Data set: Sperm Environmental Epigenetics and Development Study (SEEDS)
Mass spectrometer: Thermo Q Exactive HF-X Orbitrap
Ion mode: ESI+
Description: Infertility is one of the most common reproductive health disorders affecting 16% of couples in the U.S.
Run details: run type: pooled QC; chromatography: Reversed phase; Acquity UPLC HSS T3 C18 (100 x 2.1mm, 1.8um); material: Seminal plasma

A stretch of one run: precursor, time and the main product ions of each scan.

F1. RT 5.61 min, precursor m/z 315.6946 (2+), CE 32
| m/z | rel. int. |
|---|---|
| 72.081 | 24 |
| 84.045 | 32 |
| 84.081 | 37 |
| 86.097 | 90 |
| 102.055 | 22 |
| 129.068 | 21 |
| 129.102 | 100 |
| 132.102 | 20 |
| 196.144 | 39 |
| 197.128 | 67 |
| 224.141 | 14 |
| 240.134 | 38 |
| 260.197 | 22 |
| 298.180 | 10 |
| 306.690 | 65 |
| 307.190 | 24 |
| 371.229 | 18 |
| 389.239 | 11 |

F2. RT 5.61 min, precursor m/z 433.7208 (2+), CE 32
| m/z | rel. int. |
|---|---|
| 70.065 | 2 |
| 72.081 | 6 |
| 141.103 | 2 |
| 169.098 | 2 |
| 175.119 | 2 |
| 186.124 | 11 |
| 201.124 | 2 |
| 214.119 | 7 |
| 229.119 | 2 |
| 274.187 | 2 |
| 287.135 | 2 |
| 369.199 | 21 |
| 369.700 | 5 |
| 403.231 | 3 |
| 425.210 | 2 |
| 433.721 | 100 |
| 715.409 | 3 |
| 844.455 | 4 |

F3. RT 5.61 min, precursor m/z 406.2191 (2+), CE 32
| m/z | rel. int. |
|---|---|
| 70.065 | 13 |
| 72.081 | 47 |
| 84.081 | 10 |
| 86.097 | 41 |
| 110.072 | 100 |
| 129.103 | 14 |
| 152.071 | 13 |
| 197.092 | 14 |
| 201.123 | 58 |
| 205.132 | 11 |
| 209.139 | 13 |
| 251.140 | 23 |
| 279.135 | 49 |
| 341.182 | 17 |
| 352.162 | 13 |
| 403.231 | 22 |
| 532.270 | 26 |
| 583.325 | 18 |

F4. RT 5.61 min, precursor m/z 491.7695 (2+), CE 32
| m/z | rel. int. |
|---|---|
| 84.081 | 9 |
| 86.097 | 31 |
| 87.055 | 11 |
| 88.039 | 11 |
| 110.072 | 60 |
| 120.066 | 9 |
| 129.102 | 20 |
| 141.102 | 9 |
| 183.113 | 9 |
| 201.124 | 100 |
| 229.118 | 17 |
| 266.161 | 17 |
| 319.197 | 12 |
| 343.160 | 9 |
| 377.713 | 11 |
| 432.242 | 12 |
| 456.259 | 9 |
| 491.769 | 81 |

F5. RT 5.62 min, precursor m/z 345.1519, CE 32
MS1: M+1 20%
| m/z | rel. int. |
|---|---|
| 55.934 | 1 |
| 100.994 | 1 |
| 292.768 | 1 |
| 302.777 | 1 |
| 345.152 | 100 |

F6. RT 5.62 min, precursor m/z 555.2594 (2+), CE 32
| m/z | rel. int. |
|---|---|
| 84.045 | 18 |
| 84.081 | 20 |
| 86.097 | 12 |
| 101.071 | 10 |
| 102.055 | 11 |
| 110.072 | 23 |
| 119.049 | 9 |
| 120.081 | 8 |
| 129.102 | 35 |
| 136.076 | 100 |
| 193.098 | 9 |
| 221.092 | 19 |
| 239.152 | 8 |
| 240.134 | 13 |
| 361.207 | 10 |
| 496.722 | 8 |
| 555.258 | 25 |
| 760.397 | 8 |

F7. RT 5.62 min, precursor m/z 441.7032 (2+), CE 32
| m/z | rel. int. |
|---|---|
| 70.065 | 6 |
| 72.081 | 10 |
| 186.124 | 10 |
| 214.119 | 6 |
| 226.594 | 8 |
| 338.160 | 6 |
| 338.653 | 18 |
| 339.150 | 7 |
| 347.166 | 66 |
| 347.664 | 25 |
| 351.134 | 5 |
| 368.177 | 40 |
| 368.674 | 17 |
| 377.182 | 64 |
| 377.683 | 16 |
| 432.699 | 8 |
| 433.193 | 10 |
| 441.703 | 100 |

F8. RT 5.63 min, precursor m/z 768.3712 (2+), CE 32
| m/z | rel. int. |
|---|---|
| 110.071 | 43 |
| 129.102 | 11 |
| 138.057 | 8 |
| 204.086 | 7 |
| 209.139 | 10 |
| 302.786 | 9 |
| 759.372 | 10 |
| 768.371 | 100 |

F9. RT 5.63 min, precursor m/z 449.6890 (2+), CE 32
| m/z | rel. int. |
|---|---|
| 70.065 | 11 |
| 72.081 | 43 |
| 112.087 | 9 |
| 141.103 | 10 |
| 186.124 | 24 |
| 343.136 | 9 |
| 376.165 | 25 |
| 376.663 | 9 |
| 377.146 | 10 |
| 379.106 | 12 |
| 385.168 | 31 |
| 385.669 | 10 |
| 397.683 | 43 |
| 398.188 | 19 |
| 405.658 | 18 |
| 440.685 | 18 |
| 441.177 | 14 |
| 449.689 | 100 |

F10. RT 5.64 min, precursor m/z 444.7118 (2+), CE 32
| m/z | rel. int. |
|---|---|
| 72.081 | 9 |
| 84.044 | 3 |
| 84.080 | 3 |
| 87.056 | 11 |
| 110.072 | 7 |
| 186.124 | 4 |
| 371.184 | 15 |
| 380.190 | 33 |
| 380.693 | 10 |
| 426.680 | 5 |
| 434.708 | 11 |
| 435.212 | 4 |
| 435.690 | 10 |
| 436.207 | 11 |
| 444.712 | 100 |
| 464.215 | 4 |
| 677.366 | 9 |
| 719.383 | 5 |

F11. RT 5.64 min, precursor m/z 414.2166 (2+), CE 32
| m/z | rel. int. |
|---|---|
| 70.065 | 14 |
| 72.081 | 100 |
| 84.044 | 13 |
| 88.039 | 67 |
| 141.103 | 15 |
| 168.113 | 24 |
| 169.096 | 16 |
| 186.124 | 16 |
| 187.107 | 44 |
| 209.128 | 17 |
| 370.701 | 59 |
| 371.203 | 20 |
| 403.228 | 33 |
| 405.704 | 16 |
| 514.263 | 20 |
| 532.275 | 30 |
| 595.319 | 17 |
| 740.395 | 14 |

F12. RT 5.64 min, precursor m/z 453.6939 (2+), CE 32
| m/z | rel. int. |
|---|---|
| 72.081 | 57 |
| 86.096 | 26 |
| 87.055 | 81 |
| 110.072 | 36 |
| 186.124 | 31 |
| 201.124 | 25 |
| 371.165 | 24 |
| 379.670 | 15 |
| 380.167 | 19 |
| 388.667 | 15 |
| 412.680 | 16 |
| 421.688 | 20 |
| 426.683 | 52 |
| 427.178 | 25 |
| 435.682 | 100 |
| 436.178 | 42 |
| 444.686 | 23 |
| 453.694 | 41 |

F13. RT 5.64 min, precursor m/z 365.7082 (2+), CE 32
| m/z | rel. int. |
|---|---|
| 70.065 | 69 |
| 72.081 | 100 |
| 88.039 | 8 |
| 112.087 | 9 |
| 115.087 | 8 |
| 171.149 | 61 |
| 199.144 | 17 |
| 201.124 | 10 |
| 229.159 | 13 |
| 233.128 | 10 |
| 274.187 | 7 |
| 287.134 | 11 |
| 387.163 | 9 |
| 403.230 | 24 |
| 501.201 | 26 |
| 532.273 | 40 |
| 533.276 | 7 |
| 631.342 | 8 |

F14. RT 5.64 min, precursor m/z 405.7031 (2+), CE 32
| m/z | rel. int. |
|---|---|
| 70.065 | 7 |
| 72.081 | 28 |
| 84.044 | 7 |
| 110.071 | 12 |
| 152.071 | 15 |
| 175.120 | 7 |
| 197.093 | 14 |
| 201.123 | 14 |
| 205.134 | 14 |
| 251.140 | 24 |
| 261.122 | 14 |
| 274.189 | 8 |
| 279.134 | 51 |
| 287.135 | 9 |
| 341.183 | 25 |
| 403.229 | 25 |
| 405.704 | 100 |
| 532.274 | 33 |

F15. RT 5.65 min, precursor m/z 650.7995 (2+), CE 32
| m/z | rel. int. |
|---|---|
| 110.071 | 31 |
| 129.102 | 7 |
| 156.102 | 6 |
| 185.165 | 8 |
| 201.123 | 40 |
| 253.093 | 12 |
| 421.717 | 11 |
| 462.243 | 6 |
| 479.229 | 13 |
| 536.744 | 18 |
| 537.245 | 9 |
| 590.344 | 10 |
| 593.286 | 12 |
| 641.795 | 10 |
| 642.297 | 9 |
| 650.800 | 100 |
| 705.364 | 7 |
| 842.433 | 7 |

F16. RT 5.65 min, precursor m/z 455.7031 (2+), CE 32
| m/z | rel. int. |
|---|---|
| 72.081 | 11 |
| 84.044 | 11 |
| 84.081 | 16 |
| 86.096 | 26 |
| 87.055 | 9 |
| 88.039 | 14 |
| 110.071 | 61 |
| 120.081 | 9 |
| 129.102 | 17 |
| 156.077 | 88 |
| 201.124 | 15 |
| 251.149 | 9 |
| 382.176 | 13 |
| 391.183 | 14 |
| 449.231 | 14 |
| 449.567 | 10 |
| 455.701 | 100 |
| 507.238 | 15 |

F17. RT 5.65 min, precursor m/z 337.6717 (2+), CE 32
| m/z | rel. int. |
|---|---|
| 72.081 | 49 |
| 84.044 | 23 |
| 84.081 | 30 |
| 86.096 | 57 |
| 87.055 | 24 |
| 88.040 | 27 |
| 133.061 | 100 |
| 187.070 | 27 |
| 192.032 | 99 |
| 218.869 | 42 |
| 248.059 | 29 |
| 258.859 | 22 |
| 259.093 | 38 |
| 266.070 | 29 |
| 310.059 | 45 |
| 322.919 | 33 |
| 328.073 | 29 |
| 372.173 | 21 |

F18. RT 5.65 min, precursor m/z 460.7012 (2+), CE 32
| m/z | rel. int. |
|---|---|
| 70.066 | 48 |
| 72.081 | 61 |
| 84.045 | 34 |
| 84.081 | 66 |
| 86.096 | 58 |
| 110.072 | 78 |
| 120.081 | 56 |
| 129.103 | 69 |
| 186.123 | 29 |
| 366.141 | 100 |
| 387.150 | 21 |
| 397.731 | 19 |
| 408.679 | 35 |
| 426.679 | 30 |
| 435.688 | 28 |
| 451.674 | 25 |

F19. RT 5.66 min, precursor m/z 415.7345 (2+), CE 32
| m/z | rel. int. |
|---|---|
| 72.081 | 94 |
| 84.044 | 34 |
| 84.081 | 50 |
| 86.096 | 45 |
| 88.039 | 33 |
| 110.071 | 66 |
| 129.103 | 100 |
| 201.123 | 21 |
| 209.089 | 23 |
| 214.084 | 24 |
| 239.150 | 32 |
| 240.136 | 31 |
| 242.078 | 30 |
| 252.131 | 20 |
| 313.151 | 27 |
| 471.254 | 20 |
| 472.242 | 28 |
| 489.264 | 24 |

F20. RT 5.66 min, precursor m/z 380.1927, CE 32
| m/z | rel. int. |
|---|---|
| 53.924 | 47 |
| 72.081 | 60 |
| 90.100 | 43 |
| 91.023 | 50 |
| 110.072 | 100 |
| 129.101 | 63 |
| 218.933 | 52 |
| 249.097 | 64 |
| 380.189 | 90 |

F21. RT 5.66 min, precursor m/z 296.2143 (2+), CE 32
| m/z | rel. int. |
|---|---|
| 72.081 | 6 |
| 88.076 | 3 |
| 98.096 | 9 |
| 113.059 | 4 |
| 116.071 | 16 |
| 116.107 | 3 |
| 158.118 | 23 |
| 238.173 | 5 |
| 250.109 | 3 |
| 281.052 | 5 |
| 283.031 | 4 |
| 296.214 | 100 |
| 299.062 | 21 |
| 300.218 | 3 |
| 318.229 | 4 |
| 416.301 | 4 |
| 434.311 | 28 |
| 435.314 | 6 |

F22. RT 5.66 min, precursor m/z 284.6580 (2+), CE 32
| m/z | rel. int. |
|---|---|
| 86.097 | 100 |
| 87.100 | 5 |
| 91.055 | 6 |
| 110.071 | 30 |
| 138.053 | 7 |
| 156.077 | 72 |
| 159.076 | 4 |
| 187.073 | 3 |
| 188.068 | 36 |
| 268.979 | 3 |
| 269.163 | 8 |
| 287.009 | 4 |
| 302.059 | 3 |
| 302.793 | 3 |
| 340.205 | 3 |
| 438.207 | 3 |
| 455.226 | 27 |
| 456.226 | 4 |

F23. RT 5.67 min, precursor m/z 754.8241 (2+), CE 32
| m/z | rel. int. |
|---|---|
| 110.071 | 75 |
| 129.102 | 20 |
| 136.075 | 10 |
| 209.140 | 7 |
| 263.140 | 7 |
| 643.292 | 9 |
| 643.628 | 8 |
| 673.791 | 6 |
| 725.331 | 26 |
| 725.664 | 32 |
| 725.994 | 13 |
| 740.006 | 36 |
| 740.340 | 40 |
| 740.670 | 20 |
| 754.826 | 100 |
| 846.371 | 6 |
| 895.916 | 6 |
| 896.413 | 6 |

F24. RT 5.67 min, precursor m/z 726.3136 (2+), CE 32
| m/z | rel. int. |
|---|---|
| 110.071 | 24 |
| 129.102 | 25 |
| 187.071 | 5 |
| 195.084 | 3 |
| 256.144 | 5 |
| 338.135 | 3 |
| 420.208 | 3 |
| 606.279 | 5 |
| 633.280 | 5 |
| 661.275 | 6 |
| 673.791 | 9 |
| 674.295 | 4 |
| 717.313 | 4 |
| 717.805 | 3 |
| 726.316 | 100 |
| 791.357 | 4 |
| 961.382 | 5 |
| 1032.416 | 6 |

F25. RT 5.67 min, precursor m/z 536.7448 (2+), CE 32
| m/z | rel. int. |
|---|---|
| 84.044 | 16 |
| 84.081 | 16 |
| 86.096 | 19 |
| 101.071 | 7 |
| 110.071 | 79 |
| 120.081 | 9 |
| 129.102 | 18 |
| 253.092 | 13 |
| 421.718 | 15 |
| 462.247 | 11 |
| 472.696 | 9 |
| 479.228 | 7 |
| 527.740 | 11 |
| 528.234 | 9 |
| 536.744 | 100 |
| 577.273 | 7 |
| 590.337 | 10 |
| 705.360 | 10 |

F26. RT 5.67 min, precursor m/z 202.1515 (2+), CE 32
| m/z | rel. int. |
|---|---|
| 55.055 | 39 |
| 72.081 | 80 |
| 84.045 | 45 |
| 84.960 | 66 |
| 127.484 | 36 |
| 144.110 | 58 |
| 158.108 | 53 |
| 159.017 | 43 |
| 160.015 | 71 |
| 170.991 | 41 |
| 174.052 | 100 |
| 174.091 | 46 |
| 174.129 | 33 |
| 184.140 | 59 |
| 189.002 | 96 |
| 192.063 | 45 |
| 314.213 | 56 |

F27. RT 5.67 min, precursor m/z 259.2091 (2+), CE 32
| m/z | rel. int. |
|---|---|
| 58.065 | 20 |
| 84.080 | 22 |
| 85.029 | 45 |
| 86.032 | 17 |
| 97.991 | 48 |
| 112.111 | 28 |
| 116.001 | 27 |
| 124.007 | 32 |
| 142.018 | 79 |
| 160.027 | 27 |
| 192.034 | 67 |
| 206.048 | 19 |
| 218.866 | 25 |
| 227.936 | 17 |
| 250.697 | 66 |
| 251.196 | 32 |
| 259.210 | 34 |
| 277.086 | 100 |

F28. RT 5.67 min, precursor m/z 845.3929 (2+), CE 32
| m/z | rel. int. |
|---|---|
| 120.081 | 45 |
| 129.102 | 50 |
| 185.165 | 48 |
| 216.099 | 37 |
| 231.110 | 39 |
| 235.117 | 32 |
| 249.126 | 51 |
| 259.102 | 32 |
| 277.117 | 28 |
| 319.140 | 51 |
| 812.408 | 26 |
| 836.385 | 100 |
| 836.898 | 85 |
| 837.375 | 32 |
| 839.737 | 33 |
| 840.078 | 35 |
| 840.412 | 25 |
| 1051.501 | 55 |

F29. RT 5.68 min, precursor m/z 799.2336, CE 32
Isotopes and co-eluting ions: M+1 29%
| m/z | rel. int. |
|---|---|
| 70.065 | 8 |
| 84.044 | 9 |
| 84.081 | 9 |
| 86.097 | 7 |
| 110.072 | 18 |
| 129.103 | 9 |
| 144.066 | 7 |
| 575.533 | 5 |
| 705.262 | 6 |
| 799.236 | 100 |

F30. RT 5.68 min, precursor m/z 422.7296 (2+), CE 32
| m/z | rel. int. |
|---|---|
| 60.045 | 14 |
| 72.081 | 58 |
| 72.855 | 13 |
| 84.045 | 21 |
| 110.070 | 25 |
| 120.081 | 53 |
| 141.103 | 25 |
| 169.098 | 18 |
| 186.124 | 100 |
| 214.120 | 36 |
| 216.714 | 18 |
| 239.149 | 17 |
| 287.135 | 18 |
| 302.792 | 14 |
| 351.231 | 30 |
| 403.229 | 27 |
| 555.861 | 16 |
| 631.341 | 60 |

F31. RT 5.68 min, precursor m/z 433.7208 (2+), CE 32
| m/z | rel. int. |
|---|---|
| 70.065 | 12 |
| 84.081 | 10 |
| 86.096 | 31 |
| 88.040 | 13 |
| 110.071 | 52 |
| 129.103 | 9 |
| 141.102 | 10 |
| 156.103 | 11 |
| 201.124 | 100 |
| 241.130 | 9 |
| 369.196 | 7 |
| 421.715 | 16 |
| 433.721 | 21 |
| 472.692 | 8 |
| 479.230 | 10 |
| 527.744 | 8 |
| 536.744 | 76 |
| 537.254 | 10 |

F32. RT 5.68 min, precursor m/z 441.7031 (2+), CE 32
| m/z | rel. int. |
|---|---|
| 70.065 | 34 |
| 72.081 | 39 |
| 76.440 | 17 |
| 84.045 | 36 |
| 84.081 | 52 |
| 86.096 | 83 |
| 110.072 | 100 |
| 129.102 | 33 |
| 222.106 | 16 |
| 302.779 | 20 |
| 377.182 | 25 |
| 433.204 | 25 |
| 441.703 | 36 |
| 478.232 | 25 |
| 823.886 | 21 |

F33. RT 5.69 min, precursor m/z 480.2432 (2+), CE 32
| m/z | rel. int. |
|---|---|
| 70.065 | 4 |
| 72.081 | 47 |
| 87.055 | 4 |
| 88.039 | 12 |
| 127.087 | 14 |
| 141.102 | 19 |
| 169.097 | 19 |
| 186.124 | 100 |
| 187.108 | 7 |
| 214.119 | 31 |
| 215.100 | 4 |
| 239.150 | 8 |
| 416.177 | 4 |
| 532.273 | 30 |
| 533.275 | 6 |
| 647.299 | 13 |
| 746.369 | 26 |
| 747.372 | 7 |

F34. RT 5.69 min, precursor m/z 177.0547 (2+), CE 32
| m/z | rel. int. |
|---|---|
| 84.960 | 100 |
| 90.948 | 7 |
| 91.054 | 20 |
| 98.987 | 7 |
| 100.958 | 12 |
| 102.970 | 11 |
| 114.984 | 7 |
| 117.034 | 8 |
| 130.980 | 13 |
| 132.995 | 14 |
| 145.029 | 39 |
| 148.990 | 8 |
| 149.014 | 6 |
| 158.974 | 9 |
| 161.041 | 8 |
| 163.001 | 6 |
| 177.054 | 23 |
| 203.033 | 7 |

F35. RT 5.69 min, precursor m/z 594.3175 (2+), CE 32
| m/z | rel. int. |
|---|---|
| 84.044 | 40 |
| 84.081 | 26 |
| 86.097 | 50 |
| 101.071 | 20 |
| 110.072 | 45 |
| 129.103 | 64 |
| 130.050 | 32 |
| 140.070 | 25 |
| 147.077 | 38 |
| 203.103 | 93 |
| 226.118 | 23 |
| 231.098 | 100 |
| 243.140 | 25 |
| 360.139 | 63 |
| 473.233 | 31 |
| 517.278 | 30 |
| 616.341 | 52 |
| 715.406 | 28 |

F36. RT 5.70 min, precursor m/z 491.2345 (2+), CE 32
| m/z | rel. int. |
|---|---|
| 70.065 | 2 |
| 72.081 | 8 |
| 127.087 | 2 |
| 141.102 | 2 |
| 169.097 | 3 |
| 186.124 | 14 |
| 214.118 | 5 |
| 239.150 | 3 |
| 362.191 | 3 |
| 378.211 | 2 |
| 403.229 | 2 |
| 426.713 | 11 |
| 427.215 | 4 |
| 450.197 | 5 |
| 482.721 | 4 |
| 491.234 | 100 |
| 532.273 | 7 |
| 959.482 | 3 |

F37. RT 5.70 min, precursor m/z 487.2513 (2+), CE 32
| m/z | rel. int. |
|---|---|
| 70.065 | 7 |
| 72.081 | 44 |
| 84.044 | 15 |
| 84.081 | 9 |
| 88.039 | 10 |
| 110.071 | 17 |
| 127.086 | 15 |
| 141.102 | 19 |
| 169.097 | 19 |
| 186.124 | 100 |
| 201.123 | 12 |
| 214.118 | 31 |
| 229.118 | 10 |
| 487.257 | 7 |
| 532.270 | 20 |
| 661.317 | 22 |
| 760.383 | 56 |
| 761.385 | 15 |

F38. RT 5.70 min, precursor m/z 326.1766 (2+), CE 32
| m/z | rel. int. |
|---|---|
| 70.065 | 54 |
| 72.080 | 17 |
| 81.766 | 11 |
| 84.044 | 48 |
| 91.660 | 13 |
| 98.984 | 15 |
| 110.071 | 100 |
| 112.088 | 14 |
| 119.776 | 11 |
| 152.071 | 14 |
| 173.130 | 12 |
| 183.149 | 30 |
| 185.102 | 13 |
| 187.109 | 48 |
| 209.111 | 15 |
| 211.145 | 14 |
| 338.181 | 16 |
| 524.287 | 17 |

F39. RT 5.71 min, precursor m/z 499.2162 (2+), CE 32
| m/z | rel. int. |
|---|---|
| 72.081 | 9 |
| 186.124 | 12 |
| 214.118 | 6 |
| 331.646 | 13 |
| 340.158 | 44 |
| 340.658 | 12 |
| 351.132 | 7 |
| 352.656 | 6 |
| 361.169 | 34 |
| 361.670 | 11 |
| 370.175 | 12 |
| 425.691 | 9 |
| 426.186 | 6 |
| 434.696 | 21 |
| 435.199 | 8 |
| 490.212 | 12 |
| 490.708 | 15 |
| 499.217 | 100 |

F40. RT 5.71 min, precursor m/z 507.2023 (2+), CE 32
| m/z | rel. int. |
|---|---|
| 72.081 | 91 |
| 127.087 | 21 |
| 141.102 | 27 |
| 169.097 | 24 |
| 185.103 | 20 |
| 186.124 | 100 |
| 214.118 | 38 |
| 369.156 | 43 |
| 433.203 | 50 |
| 433.677 | 50 |
| 434.181 | 26 |
| 455.196 | 86 |
| 455.698 | 46 |
| 482.136 | 22 |
| 498.196 | 29 |
| 498.695 | 21 |
| 507.203 | 92 |
| 581.204 | 27 |

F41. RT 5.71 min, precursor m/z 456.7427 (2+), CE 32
| m/z | rel. int. |
|---|---|
| 84.044 | 13 |
| 84.081 | 8 |
| 86.096 | 36 |
| 88.039 | 8 |
| 110.071 | 57 |
| 129.102 | 15 |
| 141.102 | 7 |
| 156.102 | 6 |
| 183.113 | 7 |
| 201.123 | 100 |
| 202.126 | 7 |
| 229.119 | 16 |
| 248.158 | 10 |
| 266.161 | 13 |
| 385.220 | 7 |
| 437.213 | 6 |
| 456.743 | 38 |
| 684.369 | 13 |

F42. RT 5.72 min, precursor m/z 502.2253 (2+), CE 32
| m/z | rel. int. |
|---|---|
| 72.081 | 7 |
| 87.055 | 8 |
| 186.123 | 5 |
| 364.177 | 6 |
| 378.213 | 4 |
| 428.699 | 7 |
| 437.703 | 14 |
| 438.206 | 5 |
| 450.195 | 9 |
| 475.187 | 6 |
| 475.687 | 4 |
| 484.191 | 18 |
| 484.695 | 8 |
| 493.213 | 13 |
| 493.710 | 9 |
| 502.225 | 100 |
| 663.346 | 5 |
| 705.373 | 5 |

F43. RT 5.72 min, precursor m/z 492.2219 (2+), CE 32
| m/z | rel. int. |
|---|---|
| 72.081 | 61 |
| 127.086 | 16 |
| 141.102 | 18 |
| 169.097 | 19 |
| 186.124 | 94 |
| 187.131 | 19 |
| 214.118 | 36 |
| 239.153 | 17 |
| 362.695 | 15 |
| 427.215 | 100 |
| 427.716 | 27 |
| 450.193 | 25 |
| 451.200 | 18 |
| 483.221 | 56 |
| 483.722 | 24 |
| 532.276 | 28 |
| 533.273 | 39 |
| 960.493 | 21 |

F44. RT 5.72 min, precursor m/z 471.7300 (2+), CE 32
| m/z | rel. int. |
|---|---|
| 72.081 | 100 |
| 88.039 | 42 |
| 127.087 | 14 |
| 141.102 | 17 |
| 168.113 | 22 |
| 169.096 | 21 |
| 186.124 | 30 |
| 187.107 | 64 |
| 215.102 | 16 |
| 239.150 | 13 |
| 428.214 | 56 |
| 428.716 | 14 |
| 471.735 | 21 |
| 514.262 | 14 |
| 532.273 | 34 |
| 629.288 | 13 |
| 647.300 | 22 |
| 728.358 | 20 |

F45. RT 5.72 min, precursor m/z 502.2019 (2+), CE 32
| m/z | rel. int. |
|---|---|
| 72.081 | 50 |
| 87.055 | 39 |
| 186.124 | 39 |
| 364.173 | 38 |
| 373.186 | 24 |
| 378.214 | 22 |
| 428.694 | 39 |
| 429.199 | 20 |
| 437.703 | 69 |
| 438.207 | 21 |
| 450.193 | 39 |
| 475.183 | 35 |
| 484.191 | 100 |
| 484.696 | 55 |
| 493.213 | 71 |
| 493.712 | 59 |
| 663.342 | 26 |
| 705.373 | 23 |

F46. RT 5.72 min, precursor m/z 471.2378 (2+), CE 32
| m/z | rel. int. |
|---|---|
| 72.081 | 100 |
| 88.039 | 40 |
| 127.087 | 17 |
| 141.102 | 19 |
| 168.113 | 28 |
| 169.096 | 22 |
| 186.124 | 45 |
| 187.107 | 59 |
| 196.108 | 15 |
| 215.102 | 17 |
| 239.152 | 15 |
| 428.214 | 54 |
| 471.238 | 30 |
| 514.263 | 20 |
| 532.272 | 37 |
| 647.299 | 26 |
| 728.360 | 23 |
| 855.422 | 14 |

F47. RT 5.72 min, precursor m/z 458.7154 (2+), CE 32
| m/z | rel. int. |
|---|---|
| 70.029 | 12 |
| 70.065 | 23 |
| 72.081 | 17 |
| 84.044 | 19 |
| 84.081 | 28 |
| 86.097 | 64 |
| 110.072 | 100 |
| 111.074 | 24 |
| 129.102 | 23 |
| 134.373 | 13 |
| 141.102 | 17 |
| 183.108 | 16 |
| 201.124 | 85 |
| 202.126 | 53 |
| 229.118 | 14 |
| 245.812 | 14 |

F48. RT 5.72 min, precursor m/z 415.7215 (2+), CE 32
| m/z | rel. int. |
|---|---|
| 70.065 | 6 |
| 72.081 | 66 |
| 87.055 | 7 |
| 88.039 | 17 |
| 127.087 | 18 |
| 141.102 | 21 |
| 169.097 | 22 |
| 175.119 | 5 |
| 186.124 | 100 |
| 187.108 | 7 |
| 214.118 | 24 |
| 239.150 | 9 |
| 274.187 | 16 |
| 287.135 | 9 |
| 403.230 | 38 |
| 404.233 | 5 |
| 518.257 | 12 |
| 617.326 | 21 |

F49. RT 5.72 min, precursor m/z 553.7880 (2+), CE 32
| m/z | rel. int. |
|---|---|
| 84.045 | 72 |
| 86.096 | 65 |
| 101.071 | 44 |
| 110.071 | 75 |
| 129.102 | 27 |
| 197.130 | 23 |
| 201.125 | 22 |
| 242.151 | 23 |
| 243.137 | 26 |
| 268.141 | 32 |
| 388.173 | 20 |
| 405.200 | 19 |
| 424.215 | 22 |
| 488.243 | 46 |
| 488.747 | 27 |
| 545.271 | 34 |
| 553.789 | 100 |
| 847.417 | 23 |

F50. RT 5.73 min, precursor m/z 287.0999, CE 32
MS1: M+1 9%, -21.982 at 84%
| m/z | rel. int. |
|---|---|
| 57.041 | 20 |
| 123.053 | 38 |
| 152.033 | 24 |
| 169.057 | 41 |
| 270.075 | 100 |

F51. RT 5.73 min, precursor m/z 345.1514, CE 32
| m/z | rel. int. |
|---|---|
| 72.081 | 7 |
| 84.081 | 7 |
| 110.073 | 6 |
| 129.103 | 7 |
| 169.862 | 6 |
| 302.782 | 7 |
| 312.924 | 6 |
| 345.153 | 100 |

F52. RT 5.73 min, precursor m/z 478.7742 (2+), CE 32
| m/z | rel. int. |
|---|---|
| 72.081 | 4 |
| 84.081 | 30 |
| 86.096 | 4 |
| 102.055 | 6 |
| 129.102 | 52 |
| 130.087 | 12 |
| 140.070 | 3 |
| 147.113 | 10 |
| 186.125 | 5 |
| 204.134 | 15 |
| 240.135 | 8 |
| 275.172 | 14 |
| 374.241 | 6 |
| 469.769 | 5 |
| 478.774 | 100 |
| 487.325 | 5 |
| 565.296 | 4 |
| 583.305 | 4 |

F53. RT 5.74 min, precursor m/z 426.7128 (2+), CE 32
| m/z | rel. int. |
|---|---|
| 70.065 | 2 |
| 72.081 | 6 |
| 169.097 | 2 |
| 175.119 | 3 |
| 186.124 | 11 |
| 214.118 | 5 |
| 239.150 | 2 |
| 274.188 | 8 |
| 287.136 | 3 |
| 362.191 | 17 |
| 362.691 | 5 |
| 378.206 | 2 |
| 403.229 | 11 |
| 418.200 | 3 |
| 426.713 | 100 |
| 450.198 | 7 |
| 701.393 | 3 |
| 830.436 | 3 |

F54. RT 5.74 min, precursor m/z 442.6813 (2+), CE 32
| m/z | rel. int. |
|---|---|
| 70.065 | 20 |
| 72.081 | 60 |
| 110.071 | 12 |
| 112.087 | 19 |
| 169.098 | 13 |
| 186.124 | 51 |
| 214.119 | 15 |
| 304.161 | 31 |
| 336.118 | 12 |
| 369.155 | 37 |
| 370.143 | 14 |
| 378.161 | 31 |
| 390.675 | 77 |
| 391.180 | 27 |
| 398.649 | 19 |
| 433.678 | 17 |
| 442.682 | 100 |
| 482.137 | 14 |

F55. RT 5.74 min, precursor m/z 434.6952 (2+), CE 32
| m/z | rel. int. |
|---|---|
| 70.065 | 28 |
| 72.081 | 11 |
| 110.072 | 8 |
| 142.048 | 21 |
| 158.044 | 11 |
| 186.125 | 9 |
| 290.084 | 16 |
| 316.063 | 8 |
| 331.646 | 10 |
| 340.158 | 47 |
| 340.656 | 17 |
| 351.134 | 8 |
| 361.169 | 30 |
| 361.665 | 15 |
| 370.174 | 60 |
| 370.676 | 16 |
| 426.191 | 11 |
| 434.695 | 100 |

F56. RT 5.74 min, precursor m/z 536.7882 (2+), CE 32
| m/z | rel. int. |
|---|---|
| 84.045 | 100 |
| 84.081 | 38 |
| 86.097 | 97 |
| 87.055 | 10 |
| 88.040 | 11 |
| 101.071 | 34 |
| 110.071 | 84 |
| 129.067 | 18 |
| 129.102 | 54 |
| 201.124 | 76 |
| 202.125 | 10 |
| 229.119 | 10 |
| 231.096 | 10 |
| 630.018 | 13 |
| 635.352 | 18 |
| 635.678 | 12 |
| 672.378 | 13 |
| 672.666 | 11 |

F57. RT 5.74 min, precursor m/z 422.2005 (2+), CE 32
| m/z | rel. int. |
|---|---|
| 70.029 | 23 |
| 70.065 | 100 |
| 72.081 | 9 |
| 87.055 | 6 |
| 88.039 | 9 |
| 112.087 | 6 |
| 157.061 | 7 |
| 185.056 | 11 |
| 186.123 | 9 |
| 229.156 | 38 |
| 339.625 | 5 |
| 399.195 | 6 |
| 422.199 | 6 |
| 501.209 | 11 |
| 598.224 | 9 |
| 614.329 | 9 |
| 615.245 | 20 |
| 616.235 | 12 |

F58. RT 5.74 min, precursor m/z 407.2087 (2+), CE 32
| m/z | rel. int. |
|---|---|
| 70.065 | 14 |
| 72.081 | 100 |
| 86.097 | 11 |
| 88.039 | 59 |
| 110.072 | 16 |
| 127.087 | 14 |
| 141.103 | 12 |
| 168.112 | 17 |
| 169.099 | 14 |
| 187.108 | 46 |
| 239.152 | 13 |
| 251.142 | 13 |
| 274.189 | 20 |
| 304.163 | 10 |
| 363.693 | 44 |
| 398.699 | 23 |
| 403.231 | 46 |
| 518.260 | 25 |

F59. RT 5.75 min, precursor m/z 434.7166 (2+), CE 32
| m/z | rel. int. |
|---|---|
| 70.065 | 67 |
| 72.081 | 18 |
| 110.072 | 20 |
| 142.047 | 34 |
| 158.045 | 20 |
| 186.124 | 17 |
| 201.125 | 16 |
| 229.156 | 16 |
| 290.086 | 30 |
| 331.647 | 16 |
| 340.158 | 83 |
| 340.654 | 34 |
| 361.169 | 57 |
| 361.664 | 23 |
| 370.175 | 100 |
| 370.676 | 27 |
| 425.688 | 14 |
| 426.189 | 18 |

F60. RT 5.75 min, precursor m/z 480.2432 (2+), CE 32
| m/z | rel. int. |
|---|---|
| 72.081 | 36 |
| 88.039 | 18 |
| 111.524 | 7 |
| 127.087 | 14 |
| 134.339 | 7 |
| 141.102 | 15 |
| 169.098 | 19 |
| 186.124 | 100 |
| 187.106 | 9 |
| 214.117 | 25 |
| 239.150 | 10 |
| 347.125 | 8 |
| 359.324 | 8 |
| 416.168 | 9 |
| 532.275 | 38 |
| 533.272 | 10 |
| 647.298 | 27 |
| 746.352 | 36 |

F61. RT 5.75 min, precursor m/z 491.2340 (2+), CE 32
| m/z | rel. int. |
|---|---|
| 72.081 | 28 |
| 74.060 | 12 |
| 84.045 | 11 |
| 84.081 | 12 |
| 86.097 | 33 |
| 110.071 | 18 |
| 119.082 | 9 |
| 129.102 | 14 |
| 136.076 | 28 |
| 186.125 | 9 |
| 230.113 | 7 |
| 245.077 | 8 |
| 426.711 | 9 |
| 491.234 | 100 |
| 532.278 | 6 |
| 580.793 | 10 |
| 581.289 | 7 |
| 630.326 | 12 |

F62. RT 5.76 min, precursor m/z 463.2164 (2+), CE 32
| m/z | rel. int. |
|---|---|
| 65.478 | 19 |
| 70.065 | 31 |
| 72.081 | 63 |
| 84.045 | 62 |
| 84.081 | 57 |
| 86.097 | 69 |
| 88.040 | 23 |
| 110.072 | 100 |
| 129.102 | 27 |
| 130.051 | 22 |
| 136.077 | 23 |
| 147.076 | 23 |
| 201.125 | 42 |
| 216.039 | 19 |
| 463.223 | 74 |
| 486.715 | 22 |
| 505.983 | 20 |
| 517.756 | 19 |

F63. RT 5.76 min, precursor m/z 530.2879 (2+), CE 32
| m/z | rel. int. |
|---|---|
| 74.060 | 27 |
| 84.044 | 52 |
| 84.081 | 28 |
| 86.097 | 50 |
| 102.055 | 25 |
| 110.072 | 36 |
| 129.102 | 66 |
| 140.071 | 29 |
| 147.077 | 38 |
| 203.103 | 100 |
| 215.139 | 24 |
| 226.119 | 31 |
| 231.098 | 95 |
| 243.142 | 35 |
| 360.140 | 49 |
| 488.282 | 31 |
| 587.356 | 25 |
| 829.481 | 24 |

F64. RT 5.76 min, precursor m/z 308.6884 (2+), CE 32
| m/z | rel. int. |
|---|---|
| 72.081 | 7 |
| 84.081 | 5 |
| 86.096 | 6 |
| 93.045 | 4 |
| 110.071 | 84 |
| 111.074 | 4 |
| 156.078 | 6 |
| 208.884 | 3 |
| 218.868 | 5 |
| 299.687 | 16 |
| 300.185 | 6 |
| 308.689 | 100 |
| 403.233 | 4 |
| 433.303 | 6 |
| 434.293 | 12 |
| 461.304 | 5 |
| 479.311 | 23 |
| 480.320 | 9 |

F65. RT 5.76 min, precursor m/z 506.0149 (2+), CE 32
| m/z | rel. int. |
|---|---|
| 70.065 | 41 |
| 72.081 | 35 |
| 84.045 | 49 |
| 84.081 | 43 |
| 86.096 | 100 |
| 88.039 | 14 |
| 101.071 | 21 |
| 110.071 | 82 |
| 129.103 | 62 |
| 136.075 | 11 |
| 147.078 | 11 |
| 156.078 | 11 |
| 197.129 | 21 |
| 201.125 | 16 |
| 346.212 | 15 |
| 462.291 | 18 |
| 570.953 | 17 |
| 571.288 | 18 |

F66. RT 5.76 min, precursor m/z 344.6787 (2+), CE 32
| m/z | rel. int. |
|---|---|
| 74.060 | 16 |
| 84.044 | 19 |
| 84.081 | 13 |
| 86.097 | 38 |
| 102.055 | 17 |
| 116.070 | 4 |
| 120.066 | 100 |
| 129.066 | 12 |
| 129.102 | 26 |
| 132.102 | 6 |
| 154.050 | 11 |
| 197.129 | 42 |
| 225.122 | 7 |
| 240.135 | 8 |
| 304.159 | 7 |
| 326.171 | 14 |
| 327.166 | 5 |
| 371.233 | 6 |

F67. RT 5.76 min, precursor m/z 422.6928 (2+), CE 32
| m/z | rel. int. |
|---|---|
| 70.029 | 15 |
| 70.065 | 100 |
| 72.081 | 27 |
| 84.081 | 8 |
| 86.096 | 38 |
| 88.039 | 15 |
| 110.072 | 17 |
| 185.057 | 11 |
| 186.123 | 23 |
| 214.118 | 9 |
| 229.155 | 31 |
| 242.151 | 13 |
| 399.691 | 14 |
| 400.717 | 15 |
| 501.199 | 9 |
| 615.251 | 8 |
| 616.232 | 16 |
| 631.330 | 9 |

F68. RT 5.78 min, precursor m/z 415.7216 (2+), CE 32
| m/z | rel. int. |
|---|---|
| 72.081 | 58 |
| 88.039 | 13 |
| 90.047 | 10 |
| 127.086 | 17 |
| 141.102 | 24 |
| 152.072 | 16 |
| 169.098 | 18 |
| 186.125 | 100 |
| 214.118 | 16 |
| 274.187 | 26 |
| 386.870 | 10 |
| 403.229 | 49 |
| 404.218 | 12 |
| 518.258 | 18 |
| 617.319 | 38 |

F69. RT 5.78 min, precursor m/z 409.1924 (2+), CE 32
| m/z | rel. int. |
|---|---|
| 70.065 | 26 |
| 84.044 | 21 |
| 84.081 | 30 |
| 86.097 | 100 |
| 110.071 | 34 |
| 129.102 | 35 |
| 130.051 | 15 |
| 132.206 | 15 |
| 142.122 | 12 |
| 187.145 | 51 |
| 298.247 | 12 |
| 365.180 | 19 |
| 381.589 | 28 |
| 404.689 | 18 |
| 654.273 | 14 |

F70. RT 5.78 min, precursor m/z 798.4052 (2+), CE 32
| m/z | rel. int. |
|---|---|
| 110.071 | 23 |
| 129.103 | 12 |
| 187.144 | 9 |
| 197.129 | 16 |
| 215.139 | 14 |
| 216.098 | 5 |
| 218.150 | 6 |
| 310.211 | 9 |
| 634.798 | 49 |
| 635.298 | 26 |
| 691.341 | 11 |
| 691.840 | 6 |
| 790.393 | 5 |
| 792.063 | 7 |
| 792.399 | 8 |
| 798.400 | 100 |
| 1268.589 | 19 |
| 1269.592 | 11 |

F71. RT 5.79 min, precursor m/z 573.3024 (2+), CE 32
| m/z | rel. int. |
|---|---|
| 84.045 | 52 |
| 84.081 | 26 |
| 86.096 | 100 |
| 101.071 | 24 |
| 102.055 | 27 |
| 110.072 | 30 |
| 129.102 | 35 |
| 140.071 | 16 |
| 185.165 | 85 |
| 203.103 | 13 |
| 213.159 | 29 |
| 231.098 | 22 |
| 573.305 | 39 |
| 669.661 | 20 |
| 669.995 | 13 |
| 675.673 | 16 |
| 681.674 | 22 |
| 682.005 | 18 |

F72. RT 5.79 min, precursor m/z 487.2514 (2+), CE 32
| m/z | rel. int. |
|---|---|
| 72.081 | 93 |
| 84.045 | 36 |
| 84.081 | 35 |
| 86.096 | 100 |
| 102.055 | 28 |
| 110.071 | 25 |
| 120.081 | 26 |
| 129.102 | 39 |
| 131.118 | 23 |
| 169.099 | 19 |
| 186.124 | 80 |
| 203.102 | 22 |
| 214.120 | 29 |
| 231.096 | 19 |
| 565.819 | 27 |
| 615.347 | 18 |
| 661.309 | 22 |
| 760.373 | 49 |

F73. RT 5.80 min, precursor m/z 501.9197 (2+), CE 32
| m/z | rel. int. |
|---|---|
| 72.081 | 100 |
| 84.044 | 38 |
| 84.080 | 14 |
| 86.097 | 66 |
| 101.071 | 24 |
| 102.055 | 22 |
| 110.072 | 34 |
| 120.816 | 11 |
| 129.103 | 15 |
| 130.050 | 20 |
| 140.071 | 14 |
| 147.078 | 12 |
| 185.165 | 36 |
| 203.104 | 15 |
| 231.098 | 17 |
| 532.939 | 21 |
| 565.780 | 13 |
| 570.292 | 30 |

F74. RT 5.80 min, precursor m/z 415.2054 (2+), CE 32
| m/z | rel. int. |
|---|---|
| 72.081 | 86 |
| 80.212 | 16 |
| 84.080 | 21 |
| 88.039 | 19 |
| 110.071 | 24 |
| 127.086 | 16 |
| 129.102 | 30 |
| 169.097 | 28 |
| 186.123 | 100 |
| 190.485 | 16 |
| 201.124 | 24 |
| 214.119 | 28 |
| 239.152 | 21 |
| 287.132 | 15 |
| 403.229 | 71 |
| 501.473 | 18 |
| 518.273 | 23 |
| 617.320 | 53 |
